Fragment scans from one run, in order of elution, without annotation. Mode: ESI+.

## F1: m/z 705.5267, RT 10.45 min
225.0023=0.17, 250.1368=0.14, 311.2976=0.16, 355.0733=0.29, 360.1230=0.18, 377.3157=0.18, 423.2747=1.00, 441.3628=0.17, 468.3634=0.15, 493.3904=0.34, 494.3940=0.28, 515.3629=0.17, 519.3652=0.18, 533.4167=0.40, 534.4216=0.44, 595.4272=0.20, 685.4376=0.16, 703.5153=0.18

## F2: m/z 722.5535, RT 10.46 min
216.1474=0.15, 219.1519=0.14, 234.1433=0.38, 241.1962=0.23, 242.2050=0.14, 244.1281=0.24, 251.0912=0.23, 262.1419=0.31, 290.1378=0.50, 298.1585=0.15, 308.1517=1.00, 309.1452=0.23, 340.2177=0.15, 423.2827=0.23, 427.2955=0.14, 493.3902=0.24, 533.4135=0.15, 719.5357=0.17

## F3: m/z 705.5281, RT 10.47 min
241.2040=0.18, 262.1092=0.16, 265.2514=0.33, 266.2565=0.17, 266.9975=0.18, 296.2094=0.16, 331.2239=0.18, 377.3201=0.28, 378.3224=0.16, 423.2729=1.00, 424.2728=0.48, 440.3559=0.22, 493.3918=0.69, 494.3847=0.18, 533.4240=0.43, 534.4182=0.37, 535.4501=0.26, 703.6918=0.16

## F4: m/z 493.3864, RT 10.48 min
197.1512=0.05, 203.0233=0.03, 213.2197=0.06, 269.1360=0.23, 270.1405=0.05, 281.1066=0.04, 285.1329=0.04, 337.7990=0.04, 365.2685=0.03, 381.2609=1.00, 382.2644=0.22, 385.3827=0.03, 399.2628=0.03, 452.4042=0.04, 493.3871=0.72

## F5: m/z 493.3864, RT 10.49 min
196.1329=0.03, 205.0361=0.04, 265.0316=0.05, 269.1348=0.22, 270.3141=0.03, 297.0637=0.04, 307.1087=0.03, 310.1122=0.04, 349.1985=0.04, 351.2791=0.04, 381.2609=1.00, 381.3035=0.04, 382.2650=0.39, 383.2693=0.07, 401.3387=0.05, 491.4478=0.05, 493.3874=0.59

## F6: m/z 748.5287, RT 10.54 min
229.2140=0.09, 251.0904=0.08, 320.1482=0.09, 359.1952=0.08, 377.3160=0.11, 453.3605=0.09, 467.3733=0.08, 491.3764=0.10, 554.4039=0.21, 576.3875=0.14, 589.4766=0.10, 666.5266=0.24, 667.5381=0.14, 688.5167=0.49, 689.5129=0.31, 745.5211=0.16, 746.5732=0.08, 748.5306=1.00

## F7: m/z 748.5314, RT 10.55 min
199.1559=0.12, 247.2057=0.10, 270.2363=0.11, 314.2766=0.14, 320.1436=0.21, 377.3131=0.19, 467.3682=0.20, 505.3837=0.10, 572.3895=0.13, 589.4788=0.15, 647.4767=0.12, 666.5269=0.35, 688.5046=0.84, 689.5168=0.45, 690.5223=0.19, 745.5501=0.18, 746.5376=0.12, 748.5279=1.00

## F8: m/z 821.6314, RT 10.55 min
303.2051=0.30, 305.1456=0.22, 306.1424=0.36, 317.1895=0.22, 339.2763=0.24, 345.2195=1.00, 346.2222=0.28, 389.2039=0.38, 417.2815=0.28, 435.2808=0.31, 477.3122=0.19, 480.3358=0.21, 493.3846=0.34, 505.3394=0.17, 509.3795=0.24, 547.4126=0.26, 761.5980=0.54, 817.6539=0.20

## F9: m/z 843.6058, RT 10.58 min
232.1367=0.08, 263.1429=0.08, 301.0627=0.07, 305.1578=0.14, 351.1377=0.08, 421.2593=0.07, 501.2865=0.07, 566.4285=0.10, 732.4881=0.08, 761.6022=0.10, 762.5917=0.15, 783.5903=0.26, 784.5783=0.12, 784.6285=0.08, 839.6191=0.10, 840.6127=0.07, 841.5933=0.10, 843.6061=1.00

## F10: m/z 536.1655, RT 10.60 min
223.0618=0.08, 226.0423=0.06, 239.0958=0.15, 281.0501=0.17, 281.3021=0.06, 282.2781=0.10, 283.0406=0.12, 299.0612=1.00, 299.2984=0.06, 300.0677=0.12, 301.0581=0.18, 328.9633=0.05, 341.0243=0.09, 344.9762=0.30, 359.0265=0.11, 415.0354=0.07, 416.0308=0.09, 417.0331=0.14

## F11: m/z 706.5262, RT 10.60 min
177.0868=0.20, 265.1768=0.14, 336.2096=0.15, 337.2307=0.42, 377.3148=0.20, 423.2697=0.54, 425.3193=0.12, 448.3394=0.22, 493.3889=0.25, 494.3890=0.10, 497.3923=0.11, 533.4157=0.21, 535.4307=0.13, 548.3920=0.16, 550.4051=0.21, 594.3991=0.46, 604.4578=0.18, 706.5224=1.00

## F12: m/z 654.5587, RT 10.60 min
225.0752=0.17, 230.1443=0.16, 262.1082=0.19, 264.1227=1.00, 265.1239=0.17, 267.0894=0.22, 269.1031=0.15, 282.1293=0.18, 283.1374=0.16, 319.2222=0.17, 337.2745=0.16, 339.2885=0.87, 340.2907=0.33, 495.2751=0.15, 546.3604=0.19, 601.5087=0.22, 602.5149=0.31, 619.5199=0.20

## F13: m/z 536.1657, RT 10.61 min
225.0449=0.30, 281.0507=0.34, 281.2936=0.13, 282.2795=0.22, 283.0315=0.08, 283.2867=0.09, 299.0631=1.00, 300.0652=0.35, 301.0575=0.17, 326.9619=0.10, 341.0185=0.13, 344.9788=0.25, 346.9707=0.10, 359.0274=0.14, 362.9843=0.09, 363.1780=0.07, 373.0802=0.07, 416.0532=0.13

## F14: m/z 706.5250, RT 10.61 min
177.0896=0.50, 193.1183=0.20, 265.1765=0.71, 266.1868=0.18, 313.2179=0.13, 336.2196=0.13, 337.2327=0.44, 377.3260=0.21, 423.2741=0.18, 425.3205=0.32, 436.2728=0.16, 438.2844=0.13, 448.3374=0.19, 494.3820=0.24, 548.3920=0.18, 550.4102=0.16, 594.3948=0.17, 706.5239=1.00

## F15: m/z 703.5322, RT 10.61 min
177.0887=1.00, 178.0866=0.14, 193.1209=0.35, 249.1428=0.07, 265.1745=0.63, 266.1853=0.20, 281.2118=0.08, 293.2265=0.07, 337.2340=0.71, 353.2635=0.13, 355.0775=0.11, 359.0290=0.07, 380.2055=0.07, 423.2735=0.13, 436.2743=0.12, 493.3914=0.13, 533.4193=0.11, 548.3880=0.24

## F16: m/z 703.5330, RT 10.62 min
177.0878=1.00, 178.1118=0.11, 193.1185=0.34, 265.1763=0.77, 266.1852=0.23, 337.2340=0.70, 355.0706=0.10, 356.0676=0.12, 423.2642=0.14, 425.3212=0.30, 426.3289=0.14, 436.2639=0.09, 493.3899=0.17, 533.4219=0.15, 550.4163=0.19, 563.4944=0.10, 594.4025=0.15, 687.5212=0.10

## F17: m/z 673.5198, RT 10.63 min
177.0880=0.91, 178.0993=0.06, 193.1205=0.45, 265.1746=0.84, 281.2062=0.06, 283.1857=0.06, 307.2813=0.06, 337.2330=1.00, 338.2360=0.28, 353.2645=0.13, 355.2479=0.10, 391.2451=0.06, 425.3168=0.21, 442.2078=0.06, 497.3804=0.15, 547.3907=0.10, 584.4023=0.06, 673.5241=0.11

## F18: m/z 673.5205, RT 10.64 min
177.0887=0.96, 178.0881=0.07, 179.1046=0.06, 193.1206=0.58, 209.1549=0.05, 265.1770=0.59, 266.1801=0.11, 337.2343=1.00, 338.2374=0.31, 353.2651=0.11, 355.2459=0.15, 409.2885=0.06, 425.3192=0.14, 426.3378=0.05, 497.3778=0.32, 498.3748=0.06, 499.3865=0.06, 673.5290=0.09

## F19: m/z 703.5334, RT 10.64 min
177.0919=0.57, 178.0959=0.14, 193.1178=0.27, 215.1764=0.16, 224.0089=0.15, 265.1751=0.73, 300.2957=0.18, 337.2333=1.00, 341.0204=0.19, 353.2619=0.19, 423.2883=0.40, 425.3288=0.26, 493.3877=0.29, 497.3761=0.20, 533.4157=0.25, 594.3931=0.31, 604.4449=0.21, 701.5187=0.16

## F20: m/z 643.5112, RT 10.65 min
177.0882=0.50, 178.0892=0.10, 181.1264=0.04, 193.1209=0.70, 194.1238=0.04, 209.1505=0.04, 265.1735=0.08, 337.2351=1.00, 338.2361=0.11, 353.2657=0.06, 353.3104=0.04, 354.2668=0.08, 355.2383=0.05, 384.2433=0.04, 409.2845=0.04, 495.4140=0.04, 497.3797=0.30, 498.3869=0.18

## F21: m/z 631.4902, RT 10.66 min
183.1336=0.20, 184.1786=0.11, 224.0616=0.10, 275.1231=0.13, 293.1015=0.11, 319.2270=0.37, 320.2312=0.23, 335.2572=0.11, 339.2951=0.25, 340.2345=0.10, 349.2284=0.12, 361.0247=0.12, 461.4283=0.12, 553.2287=0.13, 576.4973=0.10, 617.5074=0.17, 629.4706=0.10, 631.4862=1.00

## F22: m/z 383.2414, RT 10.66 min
183.1118=0.68, 186.0671=0.64, 207.1310=0.68, 324.3608=1.00, 343.0971=0.70, 350.1468=0.27

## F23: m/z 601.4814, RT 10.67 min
180.9987=0.12, 228.1440=0.20, 230.9995=0.14, 284.0992=0.15, 295.2290=0.19, 299.3025=0.20, 319.2233=0.14, 332.2610=0.16, 371.2169=0.08, 397.3779=0.08, 412.3675=0.11, 424.3580=0.15, 475.2856=0.11, 542.3725=0.13, 545.4966=0.12, 585.4563=0.13, 597.2701=0.09, 601.4759=1.00

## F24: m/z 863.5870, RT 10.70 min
242.1411=0.13, 339.2910=0.14, 355.0664=0.14, 475.4382=0.11, 489.3387=0.12, 504.2465=0.17, 583.2734=0.11, 627.1873=0.11, 653.3867=0.13, 705.4892=0.11, 751.4655=0.20, 803.5652=0.13, 803.6464=0.13, 804.5847=0.11, 861.5819=0.30, 861.6277=0.25, 861.6912=0.17, 863.5886=1.00

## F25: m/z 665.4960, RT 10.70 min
207.2129=0.26, 233.1837=0.17, 235.1434=0.19, 247.2388=0.26, 261.1527=0.17, 267.2084=0.16, 268.7712=0.16, 279.1602=0.23, 353.0552=0.18, 383.2383=0.81, 419.3501=0.23, 490.3575=0.17, 493.3844=1.00, 494.3964=0.28, 495.2638=0.16, 495.2800=0.20, 498.2754=0.20, 551.3301=0.21

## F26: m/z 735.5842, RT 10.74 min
267.1533=0.06, 279.0925=0.07, 280.1324=0.10, 327.2316=0.07, 335.2650=0.07, 391.2581=1.00, 392.2634=0.18, 393.2659=0.08, 409.2666=0.35, 410.2704=0.11, 507.3780=0.07, 521.3953=0.24, 522.3949=0.08, 539.4044=0.14, 623.4591=0.12, 651.5306=0.11, 652.5550=0.10, 653.5397=0.15

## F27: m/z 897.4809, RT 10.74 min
220.1788=0.05, 415.1765=0.34, 416.2863=0.05, 471.2475=0.05, 514.2404=0.05, 563.2244=1.00, 564.2309=0.24, 565.2635=0.09, 619.2863=0.79, 620.3080=0.37, 621.2906=0.07, 675.3553=0.31, 676.3513=0.39, 676.4091=0.09, 711.2673=0.05, 714.5742=0.05, 731.4117=0.11, 767.3314=0.08

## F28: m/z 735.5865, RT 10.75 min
229.0060=0.09, 279.1398=0.20, 280.1250=0.09, 337.1521=0.08, 360.2509=0.11, 391.2566=1.00, 392.2601=0.32, 409.2632=0.27, 521.4029=0.21, 522.3937=0.10, 570.3159=0.15, 578.4929=0.08, 623.4628=0.19, 652.5293=0.18, 732.3990=0.09, 732.4252=0.09, 733.6819=0.08, 735.5846=0.37

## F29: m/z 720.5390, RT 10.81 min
271.2444=0.08, 278.1373=0.11, 312.2890=0.07, 360.1774=0.12, 383.2408=0.08, 385.1782=0.10, 401.2614=0.09, 436.2683=0.12, 452.3015=0.34, 453.3161=0.07, 564.4312=0.51, 565.4141=0.15, 568.6371=0.08, 588.4615=0.08, 608.4271=0.59, 609.4283=0.09, 687.4680=0.09, 720.5403=1.00

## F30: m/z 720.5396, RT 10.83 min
227.0711=0.08, 234.1483=0.09, 254.0809=0.08, 278.1317=0.12, 283.2014=0.07, 307.1361=0.08, 322.1552=0.07, 392.2799=0.08, 393.2845=0.10, 415.2186=0.08, 452.3059=0.13, 496.2887=0.17, 548.3976=0.16, 564.4280=0.22, 608.4120=0.42, 609.4191=0.33, 660.5035=0.08, 720.5433=1.00

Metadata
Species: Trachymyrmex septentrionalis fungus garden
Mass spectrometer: maXis
Material: fungus garden
Extract: dichloromethane/methanol
Method: C18 reversed phase, ESI, maXis Q-TOF
Dataset: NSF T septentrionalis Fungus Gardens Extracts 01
